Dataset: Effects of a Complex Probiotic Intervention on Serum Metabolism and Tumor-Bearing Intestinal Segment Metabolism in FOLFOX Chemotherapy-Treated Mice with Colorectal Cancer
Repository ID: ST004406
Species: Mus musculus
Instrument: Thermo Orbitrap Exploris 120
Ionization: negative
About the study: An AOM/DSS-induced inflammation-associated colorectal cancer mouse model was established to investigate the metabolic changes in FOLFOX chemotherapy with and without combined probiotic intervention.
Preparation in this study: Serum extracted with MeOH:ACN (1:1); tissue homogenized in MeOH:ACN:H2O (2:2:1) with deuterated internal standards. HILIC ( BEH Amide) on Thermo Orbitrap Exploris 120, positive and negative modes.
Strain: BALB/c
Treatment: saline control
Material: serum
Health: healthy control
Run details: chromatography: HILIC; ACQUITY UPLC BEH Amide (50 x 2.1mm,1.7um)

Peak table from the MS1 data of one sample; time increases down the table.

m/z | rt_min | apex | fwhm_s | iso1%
463.011 | 4.61 | 1.9e4 | 42 | -
804.319 | 4.62 | 1.8e5 | 3 | 87
967.576 | 4.62 | 8.9e4 | 9 | -
1088.775 | 4.62 | 8.3e4 | 12 | -
147.029 | 4.62 | 8.3e4 | 46 | -
281.978 | 4.62 | 7.6e4 | 18 | -
320.046 | 4.62 | 5.1e4 | 39 | -
1088.400 | 4.62 | 4.3e4 | 21 | 74
1089.276 | 4.62 | 3.9e4 | 16 | -
870.719 | 4.62 | 3.9e4 | 22 | -
242.079 | 4.62 | 3.4e4 | 8 | -
969.359 | 4.62 | 2.3e4 | 22 | -
221.030 | 4.62 | 1.8e4 | 24 | -
133.014 | 4.63 | 1.2e6 | 4 | -
101.024 | 4.63 | 5.3e5 | 5 | -
1088.525 | 4.63 | 7.0e4 | 10 | 97
1089.149 | 4.63 | 4.7e4 | 9 | -
161.009 | 4.63 | 4.1e4 | 17 | -
871.120 | 4.63 | 3.9e4 | 8 | -
236.987 | 4.63 | 3.0e4 | 13 | -
168.042 | 4.63 | 2.1e4 | 4 | -
259.021 | 4.63 | 2.0e4 | 16 | -
88.988 | 4.65 | 9.1e5 | 6 | -
967.354 | 4.65 | 6.8e4 | 8 | 155
967.244 | 4.65 | 2.6e4 | 14 | -
1090.654 | 4.65 | 2.4e4 | 15 | 71
302.146 | 4.65 | 1.8e4 | 6 | -
255.250 | 4.65 | 1.8e4 | 26 | -
117.019 | 4.66 | 1.3e5 | 22 | -
1088.900 | 4.66 | 8.4e4 | 17 | -
195.050 | 4.66 | 8.3e4 | 63 | -
967.466 | 4.66 | 6.3e4 | 17 | -
968.133 | 4.66 | 3.4e4 | 10 | -
274.989 | 4.66 | 2.3e4 | 29 | -
177.040 | 4.66 | 2.3e4 | 43 | -
239.016 | 4.66 | 2.1e4 | 24 | -
176.044 | 4.66 | 1.7e4 | 26 | -
274.140 | 4.67 | 4.4e4 | 9 | -
304.999 | 4.67 | 3.6e4 | 13 | -
871.020 | 4.67 | 3.2e4 | 10 | -
236.064 | 4.67 | 2.5e4 | 31 | -
968.023 | 4.69 | 5.8e4 | 13 | -
870.918 | 4.69 | 4.3e4 | 15 | -
360.952 | 4.69 | 2.5e4 | 26 | -
378.962 | 4.69 | 2.2e4 | 45 | -
967.910 | 4.70 | 7.6e4 | 13 | -
824.250 | 4.70 | 3.7e4 | 4 | 91
181.014 | 4.70 | 3.5e4 | 46 | -
1090.530 | 4.70 | 2.4e4 | 6 | -
234.975 | 4.70 | 1.9e4 | 71 | -
425.080 | 4.71 | 4.8e4 | 17 | -
305.134 | 4.71 | 1.8e4 | 33 | -
193.035 | 4.71 | 1.7e4 | 38 | -
116.928 | 4.73 | 1.4e5 | 15 | -
1088.650 | 4.73 | 8.8e4 | 13 | -
870.618 | 4.73 | 4.1e4 | 5 | -
1090.905 | 4.73 | 2.7e4 | 19 | -
870.818 | 4.74 | 4.7e4 | 8 | -
1091.029 | 4.74 | 2.0e4 | 10 | -
611.143 | 4.75 | 3.5e4 | 15 | -
969.803 | 4.75 | 2.0e4 | 10 | -
1090.781 | 4.77 | 2.8e4 | 10 | -
143.071 | 4.77 | 1.9e4 | 50 | -
368.058 | 4.77 | 1.8e4 | 21 | -
205.035 | 4.78 | 4.6e4 | 24 | -
270.002 | 4.78 | 3.0e4 | 38 | -
129.055 | 4.78 | 2.9e4 | 46 | -
141.016 | 4.79 | 8.9e5 | 9 | -
116.928 | 4.79 | 1.7e5 | 6 | -
156.001 | 4.79 | 2.1e4 | 58 | -
154.062 | 4.81 | 2.8e5 | 43 | 8
294.992 | 4.82 | 2.5e5 | 13 | 10
110.024 | 4.82 | 2.2e4 | 45 | -
415.016 | 4.82 | 2.0e4 | 11 | -
968.245 | 4.83 | 2.9e4 | 20 | -
75.008 | 4.83 | 2.7e4 | 45 | -
282.957 | 4.83 | 2.4e4 | 15 | -
380.934 | 4.83 | 1.9e4 | 16 | -
101.024 | 4.84 | 3.3e5 | 26 | -
130.087 | 4.84 | 9.4e4 | 36 | -
213.085 | 4.84 | 4.1e4 | 9 | -
118.998 | 4.84 | 3.3e4 | 22 | -
298.931 | 4.84 | 2.8e4 | 15 | -
111.008 | 4.86 | 2.5e5 | 26 | 6
372.969 | 4.86 | 9.4e4 | 12 | -
178.972 | 4.86 | 3.4e4 | 30 | -
149.046 | 4.86 | 3.3e4 | 45 | -
305.047 | 4.86 | 2.7e4 | 18 | -
371.973 | 4.86 | 2.5e4 | 10 | -
385.006 | 4.86 | 2.3e4 | 18 | -
969.693 | 4.86 | 2.0e4 | 6 | -
293.996 | 4.87 | 6.4e4 | 12 | -
87.008 | 4.87 | 5.3e4 | 37 | -
216.059 | 4.87 | 3.3e4 | 12 | -
337.039 | 4.87 | 2.0e4 | 13 | -
313.003 | 4.87 | 1.8e4 | 44 | -
116.928 | 4.88 | 1.9e5 | 4 | -
191.030 | 4.88 | 5.8e4 | 26 | -
178.983 | 4.88 | 3.4e4 | 49 | -
134.894 | 4.88 | 2.6e4 | 38 | -
173.104 | 4.89 | 3.2e5 | 20 | 7
145.098 | 4.89 | 2.4e5 | 3 | -
96.969 | 4.89 | 1.7e5 | 27 | -
131.082 | 4.89 | 1.4e5 | 17 | -
255.106 | 4.89 | 7.3e4 | 26 | -
229.979 | 4.89 | 2.2e4 | 24 | -
329.248 | 4.89 | 1.8e4 | 48 | -
258.081 | 4.91 | 4.1e4 | 16 | -
78.959 | 4.91 | 2.7e4 | 29 | -
1091.029 | 4.91 | 2.3e4 | 5 | -
307.150 | 4.92 | 9.7e4 | 23 | -
398.122 | 4.93 | 8.6e4 | 33 | 22
313.185 | 4.93 | 3.8e4 | 14 | -
293.062 | 4.93 | 2.4e4 | 16 | -
134.047 | 4.93 | 2.2e4 | 44 | -
299.169 | 4.93 | 1.9e4 | 15 | -
278.000 | 4.94 | 5.1e5 | 42 | -
145.098 | 4.94 | 5.1e5 | 16 | 8
278.999 | 4.94 | 5.9e4 | 28 | -
265.056 | 4.94 | 3.1e4 | 12 | -
496.159 | 4.96 | 2.6e4 | 22 | -
243.074 | 4.96 | 2.0e4 | 25 | -
328.026 | 4.96 | 1.8e4 | 38 | -
230.075 | 4.97 | 9.6e4 | 28 | 11
348.041 | 4.97 | 6.2e4 | 50 | 17
967.242 | 4.97 | 2.1e4 | 4 | -
408.008 | 4.97 | 1.7e4 | 18 | -
319.062 | 4.98 | 1.0e5 | 20 | 12
341.191 | 4.98 | 3.3e4 | 13 | -
1090.779 | 4.98 | 2.4e4 | 4 | -
307.956 | 4.99 | 5.7e4 | 21 | -
369.096 | 4.99 | 1.8e4 | 34 | -
227.004 | 5.01 | 9.0e4 | 42 | -
330.031 | 5.01 | 6.9e4 | 42 | -
326.966 | 5.01 | 2.5e4 | 23 | -
309.102 | 5.01 | 2.0e4 | 20 | -
279.996 | 5.02 | 3.6e4 | 43 | -
469.160 | 5.02 | 2.6e4 | 22 | -
296.919 | 5.02 | 2.1e4 | 26 | -
209.045 | 5.03 | 1.8e4 | 53 | -
247.989 | 5.04 | 4.0e5 | 28 | -
356.170 | 5.04 | 5.7e4 | 44 | 20
433.954 | 5.04 | 3.8e4 | 23 | -
870.820 | 5.04 | 1.9e4 | 11 | -
116.928 | 5.05 | 2.1e5 | 8 | -
355.977 | 5.05 | 2.1e5 | 23 | 23
295.919 | 5.05 | 1.4e5 | 30 | -
227.101 | 5.05 | 1.2e5 | 26 | 10
373.896 | 5.05 | 9.9e4 | 24 | -
130.087 | 5.05 | 9.6e4 | 24 | -
403.943 | 5.05 | 4.7e4 | 23 | -
244.960 | 5.05 | 4.6e4 | 40 | -
90.027 | 5.05 | 4.1e4 | 41 | -
115.040 | 5.05 | 3.6e4 | 45 | -
161.913 | 5.05 | 1.8e4 | 38 | -
337.966 | 5.05 | 1.8e4 | 20 | -
88.988 | 5.07 | 4.0e5 | 11 | -
103.040 | 5.07 | 2.3e5 | 45 | 7
237.950 | 5.07 | 1.4e5 | 43 | -
325.966 | 5.07 | 1.4e5 | 23 | -
385.933 | 5.09 | 2.3e4 | 25 | -
248.988 | 5.10 | 4.4e4 | 22 | -
174.946 | 5.13 | 5.6e4 | 27 | -
249.986 | 5.13 | 3.2e4 | 25 | -
451.874 | 5.13 | 2.3e4 | 20 | -
294.887 | 5.13 | 1.9e4 | 31 | -
167.983 | 5.13 | 1.9e4 | 35 | -
158.988 | 5.13 | 1.7e4 | 26 | -
141.016 | 5.14 | 7.1e5 | 5 | -
116.928 | 5.14 | 2.8e5 | 11 | -
208.934 | 5.14 | 1.3e5 | 46 | -
82.954 | 5.14 | 8.5e4 | 12 | -
233.923 | 5.14 | 6.1e4 | 37 | -
286.910 | 5.14 | 5.5e4 | 27 | -
126.905 | 5.14 | 5.5e4 | 39 | -
234.913 | 5.14 | 3.3e4 | 29 | -
112.040 | 5.14 | 2.9e4 | 43 | -
252.923 | 5.14 | 2.3e4 | 26 | -
114.934 | 5.14 | 1.9e4 | 18 | -
232.924 | 5.16 | 4.1e5 | 39 | -
236.952 | 5.16 | 3.1e5 | 42 | 15
166.983 | 5.16 | 1.3e5 | 45 | -
242.872 | 5.16 | 5.0e4 | 25 | -
234.921 | 5.16 | 4.7e4 | 23 | -
117.928 | 5.16 | 3.5e4 | 21 | -
304.927 | 5.16 | 3.1e4 | 22 | -
84.951 | 5.16 | 3.1e4 | 22 | -
415.016 | 5.16 | 1.9e4 | 16 | -
171.066 | 5.16 | 1.9e4 | 45 | -
391.907 | 5.17 | 4.7e5 | 27 | 22
314.929 | 5.17 | 3.1e5 | 35 | -
315.926 | 5.17 | 1.7e5 | 33 | -
154.947 | 5.17 | 8.9e4 | 43 | -
237.870 | 5.17 | 7.5e4 | 29 | -
239.871 | 5.17 | 4.5e4 | 30 | -
967.691 | 5.17 | 4.1e4 | 5 | -
467.140 | 5.17 | 2.3e4 | 35 | -
443.907 | 5.17 | 1.9e4 | 9 | -
275.879 | 5.17 | 1.7e4 | 28 | -
313.930 | 5.18 | 1.6e6 | 34 | -
